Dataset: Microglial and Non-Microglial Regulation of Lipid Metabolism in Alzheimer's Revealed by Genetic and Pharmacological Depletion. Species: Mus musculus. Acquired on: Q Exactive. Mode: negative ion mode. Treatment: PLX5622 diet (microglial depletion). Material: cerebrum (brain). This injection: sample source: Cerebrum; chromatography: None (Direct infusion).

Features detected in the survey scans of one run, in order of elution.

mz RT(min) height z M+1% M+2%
626.443 1.45 7.7e4 - - -
750.542 1.45 7.6e4 1 54 -
827.456 1.45 7.5e4 1 48 -
973.781 1.45 7.4e4 1 76 -
773.531 1.45 7.3e4 - - -
856.928 1.45 7.2e4 - - -
674.941 1.45 7.1e4 - - -
702.514 1.45 7.0e4 - - -
809.515 1.45 7.0e4 - - -
814.559 1.45 6.9e4 - - -
942.421 1.45 6.8e4 1 82 -
906.632 1.45 6.8e4 - - -
878.601 1.45 6.7e4 1 66 -
957.921 1.45 6.7e4 - - -
634.946 1.45 6.7e4 - - -
904.616 1.45 6.3e4 1 54 -
736.484 1.45 6.2e4 - - -
820.511 1.45 6.1e4 1 48 -
808.548 1.45 6.1e4 - - -
557.334 1.45 5.9e4 - - -
673.392 1.45 5.9e4 - - -
797.531 1.45 5.9e4 - - -
807.931 1.45 5.8e4 - - -
984.825 1.45 5.8e4 - - -
998.649 1.45 5.7e4 - - -
585.396 1.45 5.7e4 - - -
659.450 1.45 5.6e4 - - -
856.655 1.45 5.6e4 - - -
941.803 1.45 5.6e4 - - -
659.548 1.45 5.5e4 - - -
581.422 1.45 5.5e4 - - -
611.094 1.45 5.4e4 - - -
726.542 1.45 5.4e4 1 53 -
738.502 1.45 5.4e4 1 67 -
576.447 1.45 5.3e4 - - -
956.921 1.45 5.3e4 - - -
650.401 1.45 5.2e4 - - -
772.526 1.45 5.1e4 - - -
854.495 1.45 5.1e4 - - -
764.522 1.45 5.1e4 - - -
780.948 1.45 5.1e4 - - -
678.402 1.45 5.0e4 - - -
583.471 1.45 5.0e4 - - -
855.499 1.45 5.0e4 - - -
782.495 1.45 4.7e4 - - -
862.606 1.45 4.7e4 - - -
784.547 1.45 4.7e4 - - -
719.468 1.45 4.5e4 - - -
993.925 1.45 4.3e4 - - -
665.437 1.45 4.3e4 - - -
861.547 1.45 4.3e4 - - -
571.381 1.45 4.2e4 - - -
834.947 1.45 4.2e4 - - -
661.382 1.45 4.1e4 - - -
970.937 1.45 4.0e4 - - -
642.448 1.45 4.0e4 - - -
907.532 1.45 4.0e4 - - -
758.495 1.45 3.9e4 - - -
566.969 1.45 3.9e4 - - -
692.445 1.45 3.8e4 - - -
587.503 1.45 3.8e4 - - -
678.464 1.45 3.7e4 - - -
559.471 1.45 3.7e4 - - -
577.261 1.45 3.7e4 - - -
842.589 1.45 3.6e4 - - -
716.521 1.45 3.6e4 - - -
728.557 1.45 3.6e4 - - -
623.467 1.45 3.5e4 - - -
620.864 1.45 3.5e4 - - -
883.924 1.45 3.5e4 - - -
841.500 1.45 3.5e4 - - -
668.962 1.45 3.5e4 - - -
581.457 1.45 3.4e4 - - -
983.917 1.45 3.4e4 - - -
566.522 1.45 3.4e4 - - -
775.438 1.45 3.4e4 - - -
555.440 1.45 3.4e4 - - -
630.375 1.45 3.3e4 - - -
569.243 1.45 3.3e4 - - -
773.993 1.45 3.3e4 - - -
669.434 1.45 3.3e4 - - -
664.426 1.45 3.0e4 - - -
836.941 1.45 2.9e4 - - -
888.848 1.45 2.8e4 - - -
833.551 1.45 2.7e4 - - -
795.515 1.45 2.7e4 - - -
784.432 1.45 2.6e4 2 101 -
675.396 1.45 2.6e4 - - -
743.941 1.45 2.5e4 - - -
573.274 1.45 2.4e4 - - -
592.456 1.48 1.2e5 1 26 -
793.436 1.48 1.1e5 - - -
567.534 1.48 1.0e5 - - -
584.950 1.48 8.4e4 - - -
855.651 1.48 8.0e4 - - -
565.518 1.48 7.8e4 - - -
843.432 1.48 7.5e4 - - -
859.427 1.48 7.4e4 - - -
926.425 1.48 7.4e4 2 151 -
934.941 1.48 6.5e4 - - -
763.508 1.48 6.1e4 - - -
887.476 1.48 5.6e4 1 49 -
587.344 1.48 5.5e4 - - -
911.889 1.48 5.4e4 - - -
613.952 1.48 5.3e4 - - -
858.468 1.48 5.3e4 - - -
771.392 1.48 5.0e4 - - -
778.900 1.48 4.9e4 - - -
632.328 1.48 4.4e4 - - -
628.910 1.48 4.2e4 - - -
806.545 1.48 4.0e4 - - -
768.955 1.48 4.0e4 - - -
683.937 1.48 4.0e4 - - -
724.499 1.48 4.0e4 - - -
688.390 1.48 3.9e4 - - -
982.841 1.48 3.9e4 - - -
601.951 1.48 3.9e4 - - -
747.476 1.48 3.9e4 - - -
742.537 1.48 3.8e4 - - -
625.448 1.48 3.8e4 - - -
575.466 1.48 3.5e4 - - -
651.133 1.48 3.4e4 - - -
740.940 1.48 3.3e4 - - -
948.839 1.48 3.2e4 - - -
581.513 1.48 3.2e4 - - -
624.446 1.48 3.1e4 - - -
601.361 1.48 3.1e4 - - -
687.859 1.48 3.0e4 - - -
924.765 1.48 3.0e4 - - -
585.487 1.48 3.0e4 - - -
928.890 1.48 2.7e4 - - -
798.535 1.48 2.7e4 - - -
965.849 1.48 2.5e4 - - -
843.933 1.48 2.4e4 - - -
596.469 1.48 2.3e4 - - -
927.934 1.48 2.3e4 - - -
607.456 1.48 2.2e4 - - -
788.941 1.48 2.1e4 - - -
675.444 1.48 2.1e4 - - -
606.888 1.48 1.9e4 - - -
581.293 1.48 1.9e4 - - -
713.492 1.48 1.9e4 - - -
598.359 1.48 1.8e4 - - -
674.483 1.49 8.7e4 - - -
718.464 1.49 8.5e4 - - -
732.480 1.49 8.5e4 1 31 -
959.421 1.49 8.2e4 - - -
808.512 1.49 8.1e4 - - -
816.574 1.49 7.8e4 - - -
976.421 1.49 7.6e4 - - -
909.424 1.49 7.5e4 - - -
617.355 1.49 7.4e4 - - -
745.483 1.49 7.3e4 - - -
760.440 1.49 7.1e4 - - -
794.545 1.49 6.7e4 - - -
663.422 1.49 6.2e4 - - -
857.929 1.49 5.9e4 - - -
650.941 1.49 5.7e4 - - -
739.001 1.49 5.2e4 - - -
699.495 1.49 5.2e4 - - -
804.515 1.49 5.2e4 - - -
968.941 1.49 5.0e4 - - -
832.546 1.49 4.9e4 - - -
748.985 1.49 4.8e4 2 112 -
736.986 1.49 4.8e4 2 90 -
710.431 1.49 4.6e4 1 69 -
724.484 1.49 4.4e4 2 104 -
741.382 1.49 4.1e4 - - -
735.476 1.49 3.7e4 - - -
754.440 1.49 3.7e4 - - -
772.484 1.49 3.7e4 - - -
757.383 1.49 3.7e4 - - -
746.942 1.49 3.6e4 - - -
578.913 1.49 3.6e4 - - -
621.287 1.49 3.6e4 - - -
844.891 1.49 3.5e4 - - -
880.511 1.49 3.4e4 - - -
643.382 1.49 3.3e4 - - -
585.312 1.49 3.3e4 - - -
907.635 1.49 3.2e4 - - -
722.512 1.49 3.1e4 - - -
834.485 1.49 3.0e4 - - -
672.879 1.49 2.9e4 - - -
802.557 1.49 2.9e4 - - -
875.430 1.49 2.9e4 - - -
860.590 1.49 2.8e4 - - -
721.500 1.49 2.8e4 - - -
695.462 1.49 2.7e4 - - -
944.822 1.49 2.7e4 - - -
557.456 1.49 2.6e4 - - -
770.504 1.49 2.5e4 - - -
631.371 1.49 2.5e4 - - -
786.391 1.49 2.3e4 - - -
610.953 1.49 2.2e4 - - -
668.445 1.49 2.2e4 - - -
723.476 1.49 2.1e4 - - -
563.503 1.49 2.1e4 - - -
917.926 1.49 1.9e4 - - -
613.269 1.49 1.8e4 - - -
760.986 1.50 3.6e4 2 110 -
727.508 1.50 3.0e4 - - -
834.568 1.54 2.5e4 - - -
575.955 1.61 3.0e4 2 58 -
816.574 1.62 7.1e4 - - -
603.321 1.62 6.6e4 - - -
888.556 1.62 5.4e4 - - -
667.943 1.62 4.6e4 - - -
632.328 1.62 4.2e4 - - -
565.518 1.62 4.1e4 - - -
858.469 1.62 4.1e4 - - -
776.939 1.62 4.0e4 - - -
850.927 1.62 3.1e4 - - -
855.651 1.62 2.6e4 - - -
595.914 1.62 2.6e4 - - -
684.942 1.62 2.6e4 - - -
907.925 1.62 2.5e4 - - -
965.849 1.62 2.4e4 - - -
568.438 1.62 2.4e4 - - -
668.962 1.62 2.3e4 - - -
749.532 1.62 2.3e4 - - -
867.929 1.62 2.3e4 - - -
593.459 1.62 2.3e4 - - -
778.900 1.62 2.2e4 - - -
658.938 1.62 2.0e4 - - -
976.926 1.62 2.0e4 - - -
998.649 1.62 1.7e4 - - -
911.560 1.62 1.6e4 - - -
805.518 1.62 1.6e4 - - -
862.553 1.62 1.6e4 - - -
759.475 1.62 1.5e4 - - -
664.426 1.64 2.3e4 - - -
892.616 1.64 2.1e4 - - -
581.423 1.64 1.9e4 - - -
894.888 1.64 1.8e4 - - -
685.515 1.64 1.7e4 - - -
944.885 1.64 1.6e4 - - -
575.466 1.65 2.7e4 - - -
771.392 1.67 3.3e4 - - -
708.935 1.69 4.1e4 - - -
772.484 1.69 3.6e4 - - -
663.950 1.69 2.4e4 - - -
863.608 1.69 1.8e4 - - -
747.495 1.69 1.7e4 - - -
794.568 1.70 2.5e4 - - -
674.943 1.73 1.8e4 - - -
867.505 1.73 1.7e4 - - -
774.543 1.74 7.6e4 - - -
787.853 1.74 6.2e4 - - -
702.514 1.74 6.0e4 - - -
663.422 1.74 5.1e4 - - -
587.345 1.74 4.0e4 - - -
684.539 1.74 2.3e4 - - -
688.481 1.74 5.4e4 - - -
726.542 1.74 5.4e4 - - -
887.476 1.74 3.9e4 1 66 -
972.832 1.74 3.8e4 - - -
661.382 1.74 3.6e4 - - -
956.921 1.74 3.3e4 - - -
708.944 1.74 3.3e4 - - -
944.822 1.74 2.9e4 - - -
674.396 1.74 2.6e4 - - -
651.134 1.74 2.6e4 - - -
861.892 1.74 2.5e4 - - -
568.537 1.74 2.4e4 - - -
780.949 1.74 2.2e4 - - -
801.403 1.74 2.1e4 - - -
975.781 1.74 2.1e4 - - -
778.574 1.74 1.8e4 - - -
703.403 1.74 1.5e4 - - -
893.429 1.76 1.8e4 - - -
834.567 1.78 2.2e4 - - -
629.373 1.79 8.7e4 - - -
813.547 1.79 3.9e4 - - -
643.382 1.79 3.1e4 - - -
784.511 1.79 2.2e4 - - -
600.510 1.79 1.9e4 - - -
600.945 1.79 1.9e4 - - -
819.516 1.80 1.9e4 - - -
675.398 1.80 1.5e4 - - -
748.474 1.81 1.1e5 1 42 15
824.543 1.81 1.1e5 1 32 -
816.574 1.81 1.1e5 1 46 -
865.500 1.81 1.1e5 1 54 -
878.601 1.81 1.0e5 1 45 -
904.616 1.81 9.6e4 - - -
906.632 1.81 9.1e4 1 47 -
863.563 1.81 8.6e4 1 49 -
761.492 1.81 8.6e4 2 76 -
808.511 1.81 8.2e4 1 66 -
909.547 1.81 8.0e4 1 57 -
806.496 1.81 7.7e4 1 63 -
756.380 1.81 7.6e4 1 41 -
794.545 1.81 7.2e4 - - -
973.781 1.81 6.9e4 1 52 -
814.559 1.81 6.9e4 1 46 -
747.478 1.81 6.4e4 - - -
592.456 1.81 6.3e4 1 27 -
567.434 1.81 6.0e4 1 49 -
862.605 1.81 5.8e4 - - -
797.531 1.81 5.7e4 1 61 -
750.542 1.81 5.7e4 1 52 -
718.464 1.81 5.7e4 - - -
775.546 1.81 5.5e4 1 45 -
663.422 1.81 5.5e4 - - -
806.546 1.81 5.4e4 - - -
650.402 1.81 5.4e4 - - -
773.531 1.81 5.2e4 1 44 -
886.604 1.81 5.0e4 1 54 -
608.951 1.81 4.9e4 2 70 -
820.511 1.81 4.9e4 1 52 -
699.495 1.81 4.8e4 1 61 -
769.500 1.81 4.8e4 1 52 -
941.803 1.81 4.3e4 - - -
659.548 1.81 4.1e4 - - -
860.590 1.81 4.1e4 1 50 -
832.547 1.81 4.1e4 1 70 -
826.432 1.81 4.0e4 - - -
842.588 1.81 3.8e4 1 61 -
665.438 1.81 3.8e4 - - -
583.471 1.81 3.6e4 - - -
860.939 1.81 3.6e4 - - -
861.547 1.81 3.5e4 1 69 -
892.616 1.81 3.5e4 - - -
782.496 1.81 3.5e4 - - -
709.369 1.81 3.5e4 - - -
871.532 1.81 3.4e4 - - -
721.500 1.81 3.2e4 - - -
784.547 1.81 3.1e4 - - -
855.499 1.81 3.1e4 - - -
581.513 1.81 2.8e4 - - -
587.502 1.81 2.6e4 - - -
876.585 1.81 2.6e4 - - -
585.487 1.81 2.6e4 - - -
734.469 1.81 2.5e4 - - -
821.544 1.81 2.4e4 - - -
796.542 1.81 2.4e4 - - -
758.496 1.81 2.4e4 - - -
678.906 1.81 2.3e4 - - -
721.461 1.81 2.2e4 - - -
647.464 1.81 2.2e4 - - -
683.499 1.81 2.2e4 - - -
913.580 1.81 2.1e4 - - -
596.470 1.81 1.9e4 - - -
640.947 1.81 1.9e4 - - -
845.607 1.81 1.9e4 - - -
595.914 1.81 1.8e4 - - -
658.380 1.81 1.2e5 1 36 -
723.495 1.81 9.6e4 1 33 60
746.511 1.81 8.2e4 - - -
573.328 1.81 8.0e4 1 37 -
735.476 1.81 7.3e4 - - -
748.986 1.81 6.7e4 2 115 -
736.484 1.81 6.0e4 2 90 -
739.002 1.81 6.0e4 1 21 -
617.355 1.81 5.7e4 - - -
772.484 1.81 5.6e4 - - -
760.485 1.81 5.6e4 2 87 -
724.986 1.81 5.3e4 2 107 -
827.456 1.81 4.6e4 1 57 -
772.526 1.81 4.3e4 - - -
804.516 1.81 4.0e4 - - -
764.521 1.81 3.8e4 - - -
673.393 1.81 3.7e4 - - -
784.986 1.81 3.7e4 2 54 -
688.390 1.81 3.3e4 - - -
700.938 1.81 3.0e4 - - -
741.382 1.81 2.8e4 - - -
713.492 1.81 2.6e4 - - -
722.511 1.81 2.4e4 - - -
607.471 1.81 2.3e4 - - -
809.551 1.81 2.3e4 - - -
728.511 1.81 2.3e4 - - -
564.534 1.81 2.2e4 - - -
818.532 1.81 2.2e4 - - -
876.621 1.81 2.2e4 - - -
740.940 1.81 2.2e4 - - -
860.542 1.81 2.1e4 - - -
744.553 1.81 2.0e4 - - -
758.532 1.81 2.0e4 - - -
796.986 1.81 2.0e4 - - -
753.850 1.81 2.0e4 - - -
598.359 1.81 1.9e4 - - -
758.469 1.81 1.9e4 - - -
830.533 1.81 1.8e4 - - -
639.461 1.81 1.7e4 - - -
976.926 1.81 1.6e4 - - -
721.479 1.81 1.5e4 - - -
711.978 1.81 1.5e4 2 139 -
732.480 1.82 5.1e4 - - -
658.938 1.85 1.7e4 - - -
827.456 1.92 5.1e4 - - -
587.344 1.92 4.1e4 - - -
581.513 1.92 2.7e4 - - -
680.954 1.92 1.8e4 - - -
761.492 1.93 1.1e5 2 102 -
774.543 1.93 1.1e5 1 63 -
863.562 1.93 1.0e5 - - -
824.542 1.93 9.8e4 - - -
806.495 1.93 9.8e4 - - -
904.616 1.93 9.7e4 - - -
